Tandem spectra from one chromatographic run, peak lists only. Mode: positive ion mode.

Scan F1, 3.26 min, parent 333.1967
dominant (over 50%): 105.043 107.059 119.060 121.076 131.062 133.077 145.078 157.080 159.096 171.096.

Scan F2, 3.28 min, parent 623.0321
dominant (over 50%): 540.004 623.031. major (20 to 50%): 477.986 558.015. minor (5 to 20%): 331.944 393.963 413.971 415.967 455.983 475.991.

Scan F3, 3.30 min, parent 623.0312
dominant (over 50%): 540.004 623.032. major (20 to 50%): 477.985 558.016. minor (5 to 20%): 393.964 413.970 415.966 455.982 475.989 541.007.

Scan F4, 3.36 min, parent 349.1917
dominant (over 50%): 105.043 107.058 119.060 123.056 133.078 135.057 147.057 159.095 161.075 165.069.

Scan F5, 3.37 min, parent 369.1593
dominant (over 50%): 369.159. minor (5 to 20%): 105.043 107.060 119.059 131.064 133.078 145.079 167.049 183.097 339.147.

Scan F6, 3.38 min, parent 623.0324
dominant (over 50%): 540.004 623.033. major (20 to 50%): 477.985 558.015. minor (5 to 20%): 331.944 393.963 413.970 415.967 455.983 475.990.

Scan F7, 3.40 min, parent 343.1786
dominant (over 50%): 343.178. trace (up to 5%): 105.043 107.057 119.060 133.076 145.078 149.074 157.081 159.095 341.198.

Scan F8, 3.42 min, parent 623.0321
dominant (over 50%): 540.005 623.032. major (20 to 50%): 477.985 558.014. minor (5 to 20%): 331.943 393.965 413.970 415.967 455.983 475.989.

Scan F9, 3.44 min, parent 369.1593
dominant (over 50%): 369.158. minor (5 to 20%): 107.060 109.037 119.059 121.076 131.060 135.055 145.079 147.097 161.077.

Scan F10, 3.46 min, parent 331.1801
dominant (over 50%): 105.043 107.058 119.061 121.076 131.061 143.063 145.078 149.073 157.080 159.096.

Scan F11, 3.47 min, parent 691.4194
dominant (over 50%): 355.179 357.195. major (20 to 50%): 358.198. minor (5 to 20%): 339.183 341.198 343.214 356.183 359.209. trace (up to 5%): 373.189.

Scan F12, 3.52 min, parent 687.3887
dominant (over 50%): 357.195. major (20 to 50%): 355.179. minor (5 to 20%): 356.183 358.198.

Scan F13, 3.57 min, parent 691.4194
dominant (over 50%): 357.195. major (20 to 50%): 358.198. minor (5 to 20%): 343.215 355.179. trace (up to 5%): 359.205 373.190.

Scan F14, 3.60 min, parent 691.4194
dominant (over 50%): 357.195. major (20 to 50%): 355.179 358.198. minor (5 to 20%): 356.183 359.207 373.191. trace (up to 5%): 339.147.

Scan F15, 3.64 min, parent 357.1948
dominant (over 50%): 357.195. major (20 to 50%): 355.179. trace (up to 5%): 105.043 107.058 119.060 145.079 157.079 159.094 177.071 187.090.

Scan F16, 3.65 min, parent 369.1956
dominant (over 50%): 369.196. trace (up to 5%): 81.039 93.042 105.043 121.076 133.077 157.080 159.095 175.053 325.165.

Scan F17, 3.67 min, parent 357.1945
dominant (over 50%): 355.180 357.195. minor (5 to 20%): 311.149. trace (up to 5%): 119.060 131.061 133.078 177.070 183.097 325.166 339.183.

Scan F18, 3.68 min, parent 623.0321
dominant (over 50%): 540.004 623.032. major (20 to 50%): 477.986 558.016. minor (5 to 20%): 393.965 413.970 415.966 455.983 475.989 541.007.

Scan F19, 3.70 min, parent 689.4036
dominant (over 50%): 355.179 357.195. major (20 to 50%): 311.151. minor (5 to 20%): 353.163 356.183 358.198. trace (up to 5%): 325.167 339.183.

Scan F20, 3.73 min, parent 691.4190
dominant (over 50%): 357.194. major (20 to 50%): 355.179 358.197. minor (5 to 20%): 311.151 353.163 356.183 359.208. trace (up to 5%): 373.190.

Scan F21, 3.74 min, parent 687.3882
dominant (over 50%): 355.179 357.195. major (20 to 50%): 353.163. minor (5 to 20%): 311.151 341.199 356.183 358.197 359.208 371.174 373.193.

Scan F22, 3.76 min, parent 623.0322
dominant (over 50%): 540.003 623.032. major (20 to 50%): 477.985 558.015. minor (5 to 20%): 331.944 393.963 415.967 455.984 475.990 541.006.

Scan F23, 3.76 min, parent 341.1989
dominant (over 50%): 341.198. major (20 to 50%): 339.186. minor (5 to 20%): 95.056 119.059 131.061 133.077 145.079 147.096 159.095 171.096.

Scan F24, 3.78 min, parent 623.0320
dominant (over 50%): 540.004 623.032. major (20 to 50%): 477.984 558.016. minor (5 to 20%): 393.964 413.970 415.967 455.982 475.989 541.004.

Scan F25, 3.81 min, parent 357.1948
dominant (over 50%): 355.179 357.194. minor (5 to 20%): 105.043 119.061 133.076 143.064 149.074. trace (up to 5%): 159.093 311.151 339.181.

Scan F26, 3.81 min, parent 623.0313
dominant (over 50%): 540.004 623.031. major (20 to 50%): 477.986 558.015. minor (5 to 20%): 393.962 413.971 415.965 455.983 475.990 541.008.

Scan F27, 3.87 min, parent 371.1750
dominant (over 50%): 339.146. major (20 to 50%): 188.026 202.042 245.063 257.064 311.151 371.173. minor (5 to 20%): 325.131 340.151 353.163.

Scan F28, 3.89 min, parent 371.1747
dominant (over 50%): 257.064 339.146. major (20 to 50%): 202.042 245.063 311.152 371.172. minor (5 to 20%): 188.026 325.129 340.151 369.194.

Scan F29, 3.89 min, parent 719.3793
dominant (over 50%): 371.175 387.206. major (20 to 50%): 311.151 353.164 354.171 355.178 357.195 373.190 388.210. minor (5 to 20%): 339.148.

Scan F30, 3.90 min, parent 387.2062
dominant (over 50%): 285.170 387.206. minor (5 to 20%): 124.996 286.173. trace (up to 5%): 327.182.

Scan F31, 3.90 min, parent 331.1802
dominant (over 50%): 93.042 105.043 107.059 133.077 135.057 143.062 145.079 147.058 157.080 163.055.

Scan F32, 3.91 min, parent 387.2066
dominant (over 50%): 285.170 387.206. major (20 to 50%): 124.996. minor (5 to 20%): 286.173. trace (up to 5%): 327.181 385.193.

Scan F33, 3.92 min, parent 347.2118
dominant (over 50%): 105.042 107.059 119.060 131.061 133.076 143.062 145.079 157.079 159.096 171.096.

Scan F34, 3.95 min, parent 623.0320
dominant (over 50%): 540.003 623.032. major (20 to 50%): 477.986 558.014. minor (5 to 20%): 331.943 393.962 413.970 415.967 455.983 475.989.

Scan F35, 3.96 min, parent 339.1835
dominant (over 50%): 339.184. minor (5 to 20%): 131.062 159.095. trace (up to 5%): 105.044 107.059 119.060 121.075 143.062 147.093 196.074.

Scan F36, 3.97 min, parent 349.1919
dominant (over 50%): 93.042 105.043 107.059 119.060 131.061 133.077 143.062 145.079 157.079 159.095.

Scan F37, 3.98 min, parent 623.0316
dominant (over 50%): 540.003 623.031. major (20 to 50%): 477.985 558.014. minor (5 to 20%): 393.964 413.971 415.965 455.982 475.989 541.006.

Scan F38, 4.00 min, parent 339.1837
dominant (over 50%): 339.182. major (20 to 50%): 119.059 133.077 159.095. minor (5 to 20%): 121.073 131.063 135.093 145.080 197.111 337.165.

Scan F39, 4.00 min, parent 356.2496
dominant (over 50%): 93.040 105.044 121.075 149.072 159.096 185.113. major (20 to 50%): 91.026 144.067 145.078 327.180.

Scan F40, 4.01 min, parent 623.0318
dominant (over 50%): 540.004 623.031. major (20 to 50%): 477.986 558.015. minor (5 to 20%): 331.942 393.964 413.969 415.966 455.983 475.990.

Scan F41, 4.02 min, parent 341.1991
dominant (over 50%): 341.199. major (20 to 50%): 339.184. minor (5 to 20%): 105.043 133.078 145.081. trace (up to 5%): 119.059 121.075 131.061 161.110 197.113.

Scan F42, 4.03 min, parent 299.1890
dominant (over 50%): 93.042 105.043 119.060 131.062 135.057 143.062 145.078 157.080 159.096 171.095.

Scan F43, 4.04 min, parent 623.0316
dominant (over 50%): 540.004 623.032. major (20 to 50%): 477.985 558.015. minor (5 to 20%): 393.964 413.972 415.965 455.984 475.990 541.008.

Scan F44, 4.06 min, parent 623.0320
dominant (over 50%): 540.004 623.032. major (20 to 50%): 477.985 558.015. minor (5 to 20%): 393.963 413.970 415.967 455.983 475.989 541.005.

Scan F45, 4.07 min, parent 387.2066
dominant (over 50%): 285.170 387.207. major (20 to 50%): 124.996. minor (5 to 20%): 286.173. trace (up to 5%): 327.186.

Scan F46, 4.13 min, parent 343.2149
dominant (over 50%): 343.214. major (20 to 50%): 149.073 341.199. minor (5 to 20%): 119.060 131.061 145.079 159.059 159.095 161.075 175.092.

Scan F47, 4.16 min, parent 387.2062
dominant (over 50%): 387.206. major (20 to 50%): 285.170. minor (5 to 20%): 124.996 385.189. trace (up to 5%): 273.131 286.171 355.178 357.186 359.179 370.204.

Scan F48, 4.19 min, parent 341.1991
dominant (over 50%): 341.199. minor (5 to 20%): 105.043 149.074 157.079 159.096 339.185. trace (up to 5%): 81.041 119.059 145.078 173.114.

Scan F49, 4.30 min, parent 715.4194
dominant (over 50%): 341.199. major (20 to 50%): 385.190 397.191 399.207. minor (5 to 20%): 339.182 342.202 355.181 383.176 383.209 387.209.

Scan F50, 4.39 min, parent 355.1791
dominant (over 50%): 355.179. trace (up to 5%): 119.060 131.061 145.078 159.094 187.055 187.094 323.152 325.164 353.164.

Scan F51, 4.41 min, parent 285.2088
dominant (over 50%): 105.042 107.058 119.059 131.062 145.079 147.094 157.080 159.095 169.080 199.130.

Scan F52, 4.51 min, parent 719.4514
dominant (over 50%): 371.211. major (20 to 50%): 372.214. minor (5 to 20%): 369.195 370.200 373.222. trace (up to 5%): 373.195 385.227 387.207 389.223.

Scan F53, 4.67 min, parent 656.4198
dominant (over 50%): 341.199. minor (5 to 20%): 280.250 337.167 339.183 342.203 393.187.

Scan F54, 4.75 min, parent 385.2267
dominant (over 50%): 107.059 325.203. major (20 to 50%): 159.096 385.227. minor (5 to 20%): 79.024 105.043 119.060 133.077 147.094 326.207.

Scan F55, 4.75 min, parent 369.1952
dominant (over 50%): 369.196. minor (5 to 20%): 105.043 107.057 121.076 131.060 133.078 135.092 145.076 151.090 177.069.

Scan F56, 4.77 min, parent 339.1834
dominant (over 50%): 339.183. trace (up to 5%): 105.043 119.060 145.077 157.080 161.074 161.111 171.096 197.110 241.059.

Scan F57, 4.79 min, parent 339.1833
dominant (over 50%): 339.184. trace (up to 5%): 95.058 105.043 107.058 119.062 133.079 147.093 157.080 159.096 171.097.

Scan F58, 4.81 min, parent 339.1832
dominant (over 50%): 339.183. trace (up to 5%): 81.041 105.044 119.061 133.077 145.078 147.096 157.079 161.076 173.114.

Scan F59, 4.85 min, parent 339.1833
dominant (over 50%): 339.183. trace (up to 5%): 105.042 109.037 131.059 133.077 143.063 173.116 175.090 281.096 337.172.

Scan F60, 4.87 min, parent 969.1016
dominant (over 50%): 339.184. major (20 to 50%): 652.390 652.891. minor (5 to 20%): 340.187 357.195 494.284 653.393 655.398. trace (up to 5%): 653.894.

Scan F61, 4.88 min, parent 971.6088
dominant (over 50%): 339.184. major (20 to 50%): 340.187. minor (5 to 20%): 357.195 652.390 652.892 653.392. trace (up to 5%): 494.284.

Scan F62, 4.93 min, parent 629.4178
dominant (over 50%): 313.203. major (20 to 50%): 311.187. minor (5 to 20%): 312.190 314.206. trace (up to 5%): 299.189.

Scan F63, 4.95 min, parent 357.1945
dominant (over 50%): 325.204 355.178 357.195. major (20 to 50%): 105.044 145.079 157.079 159.095 173.036 355.213. minor (5 to 20%): 119.062.

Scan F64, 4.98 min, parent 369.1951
dominant (over 50%): 369.195. trace (up to 5%): 105.043 107.059 119.061 131.063 157.080 159.094 169.081 199.129 367.182.

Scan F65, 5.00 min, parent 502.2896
dominant (over 50%): 361.264. major (20 to 50%): 362.268. minor (5 to 20%): 93.042 95.057 119.060 129.030 131.062 133.077 203.161 330.268.

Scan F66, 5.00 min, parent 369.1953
dominant (over 50%): 369.196. trace (up to 5%): 105.042 107.057 119.059 133.077 143.061 149.075 151.092 159.095 211.129.

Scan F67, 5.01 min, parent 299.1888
dominant (over 50%): 105.042 107.059 119.060 131.061 143.062 145.079 157.079 159.095 161.075 171.096.

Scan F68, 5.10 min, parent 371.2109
dominant (over 50%): 371.210. major (20 to 50%): 369.195. trace (up to 5%): 84.998 93.042 119.061 133.076 145.082 159.095 297.134 311.188.

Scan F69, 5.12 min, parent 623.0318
dominant (over 50%): 540.003 623.031. major (20 to 50%): 477.986 558.015. minor (5 to 20%): 393.965 413.970 415.965 455.981 475.991 541.006.

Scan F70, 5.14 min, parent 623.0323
dominant (over 50%): 540.004 623.032. major (20 to 50%): 475.989 477.986 558.015. minor (5 to 20%): 331.944 393.964 415.968 455.982 541.007.

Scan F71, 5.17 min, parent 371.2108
dominant (over 50%): 369.195 371.209. minor (5 to 20%): 121.076 159.096. trace (up to 5%): 107.059 157.080 369.249.

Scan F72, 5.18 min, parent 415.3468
dominant (over 50%): 115.061. major (20 to 50%): 70.034 116.045. minor (5 to 20%): 133.074 141.043 379.326 380.310 397.335 398.320. trace (up to 5%): 415.346.

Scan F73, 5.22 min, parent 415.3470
dominant (over 50%): 115.060. major (20 to 50%): 116.045. minor (5 to 20%): 70.033 133.074 158.060 361.315 379.323 380.308 398.324 399.320.

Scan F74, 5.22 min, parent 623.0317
dominant (over 50%): 540.004 623.031. major (20 to 50%): 477.985 558.015. minor (5 to 20%): 393.964 413.971 415.967 455.982 475.990 541.006.

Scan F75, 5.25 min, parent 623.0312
dominant (over 50%): 540.004 623.032. major (20 to 50%): 477.986 558.016. minor (5 to 20%): 311.187 393.964 413.971 415.965 455.981 475.988.

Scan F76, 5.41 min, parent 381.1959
dominant (over 50%): 321.172 339.183. minor (5 to 20%): 119.060 133.078 145.078 159.095 322.177 323.186 340.186 381.193.

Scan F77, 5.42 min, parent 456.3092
dominant (over 50%): 332.285. major (20 to 50%): 168.048 196.151 208.152 333.288. minor (5 to 20%): 81.040 95.057 123.092 264.218 276.219.

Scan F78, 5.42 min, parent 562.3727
dominant (over 50%): 104.080 562.372. minor (5 to 20%): 132.078.

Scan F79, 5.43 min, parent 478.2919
dominant (over 50%): 354.267 478.291. major (20 to 50%): 355.271 403.245. minor (5 to 20%): 146.985 218.134 404.250. trace (up to 5%): 136.049 150.067 434.235.

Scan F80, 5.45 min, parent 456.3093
dominant (over 50%): 332.285. major (20 to 50%): 168.048 196.151 333.288. minor (5 to 20%): 81.040 95.057 123.091 208.152 264.219 276.220.

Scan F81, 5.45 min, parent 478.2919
dominant (over 50%): 354.267 478.291. major (20 to 50%): 355.271 403.245. minor (5 to 20%): 136.049 146.986 218.134 404.250 416.251 418.267.

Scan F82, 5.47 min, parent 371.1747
dominant (over 50%): 371.174. major (20 to 50%): 369.194. minor (5 to 20%): 299.149. trace (up to 5%): 105.043 107.059 133.078 161.112 171.096 173.112 343.186.

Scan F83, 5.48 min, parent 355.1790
dominant (over 50%): 355.179. minor (5 to 20%): 133.076 146.011 173.038 298.141. trace (up to 5%): 107.059 119.059 160.028 203.048 296.287.

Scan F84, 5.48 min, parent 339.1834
dominant (over 50%): 339.183. trace (up to 5%): 95.057 105.043 107.059 119.062 131.060 157.080 159.095 171.096 173.075.

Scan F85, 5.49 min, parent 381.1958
dominant (over 50%): 321.173 339.183 381.195. major (20 to 50%): 340.187. minor (5 to 20%): 105.043 133.077 147.092 157.079 171.095 323.186.

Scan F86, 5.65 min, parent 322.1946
dominant (over 50%): 180.079 189.085. major (20 to 50%): 171.073 322.195. minor (5 to 20%): 105.043 121.075 133.078 145.079 161.051 198.091.

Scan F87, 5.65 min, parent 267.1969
dominant (over 50%): 267.197. major (20 to 50%): 145.079 155.064 157.079 159.095 169.080 183.097 197.114 211.131 225.147.

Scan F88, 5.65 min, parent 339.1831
dominant (over 50%): 339.183. minor (5 to 20%): 91.026 95.058 107.060 119.059 121.078 135.094 147.094 149.073 159.095.

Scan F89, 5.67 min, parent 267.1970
dominant (over 50%): 169.080 267.197. major (20 to 50%): 145.078 155.064 157.079 159.096 171.097 183.097 197.115 211.132.

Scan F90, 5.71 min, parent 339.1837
dominant (over 50%): 339.183. minor (5 to 20%): 119.060 143.061 147.094 157.079 159.094 161.075 173.111 180.078 337.170.

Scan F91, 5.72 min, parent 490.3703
dominant (over 50%): 104.080 490.370. major (20 to 50%): 132.078. minor (5 to 20%): 105.083.

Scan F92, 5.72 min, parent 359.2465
dominant (over 50%): 359.247. major (20 to 50%): 119.060. minor (5 to 20%): 105.043 131.061 133.077 147.095 157.079 159.094 169.080 171.097.

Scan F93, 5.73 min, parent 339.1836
dominant (over 50%): 339.183. major (20 to 50%): 107.059 157.079. minor (5 to 20%): 93.043 105.042 119.059 145.078 147.094 159.095 324.316.

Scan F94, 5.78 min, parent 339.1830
dominant (over 50%): 339.183. major (20 to 50%): 107.058 119.060 143.061 145.080 157.080 171.095 337.172. minor (5 to 20%): 121.075 161.075.

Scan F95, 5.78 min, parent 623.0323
dominant (over 50%): 540.003 623.031. major (20 to 50%): 477.985 558.016. minor (5 to 20%): 252.972 393.964 413.970 415.966 455.982 475.989.

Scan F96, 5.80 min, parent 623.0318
dominant (over 50%): 540.003 623.032. major (20 to 50%): 477.986 558.015. minor (5 to 20%): 331.945 393.965 413.971 415.966 455.983 475.990.

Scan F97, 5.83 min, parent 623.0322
dominant (over 50%): 540.004 623.032. major (20 to 50%): 477.984 558.015. minor (5 to 20%): 393.964 413.971 415.967 455.984 475.990 541.005.

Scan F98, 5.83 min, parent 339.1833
dominant (over 50%): 339.182. major (20 to 50%): 105.041 107.058 119.058 173.116 187.091 211.131. minor (5 to 20%): 133.079 145.079 172.101.

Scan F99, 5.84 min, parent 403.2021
dominant (over 50%): 84.999 400.335. major (20 to 50%): 401.337. minor (5 to 20%): 86.003 144.079 283.252 341.258 342.263 371.174. trace (up to 5%): 403.201.

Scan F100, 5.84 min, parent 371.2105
dominant (over 50%): 371.211. major (20 to 50%): 124.996 369.195. minor (5 to 20%): 95.058 105.042 107.059 157.080 159.094 269.175 329.234.

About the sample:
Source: Sarcophyton glaucum
Instrument: maXis
Study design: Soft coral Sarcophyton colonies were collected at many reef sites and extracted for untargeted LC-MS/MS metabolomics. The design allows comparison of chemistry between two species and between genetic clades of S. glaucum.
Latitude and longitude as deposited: 7.08 N, 134.26 E
Material: soft coral tissue, dried
Extract: dichloromethane-methanol (1:1)
Genotype: clade D
Method: C18 reverse phase, ESI positive, maXis
Title: Sarcophyton coral samples from Palau
Repository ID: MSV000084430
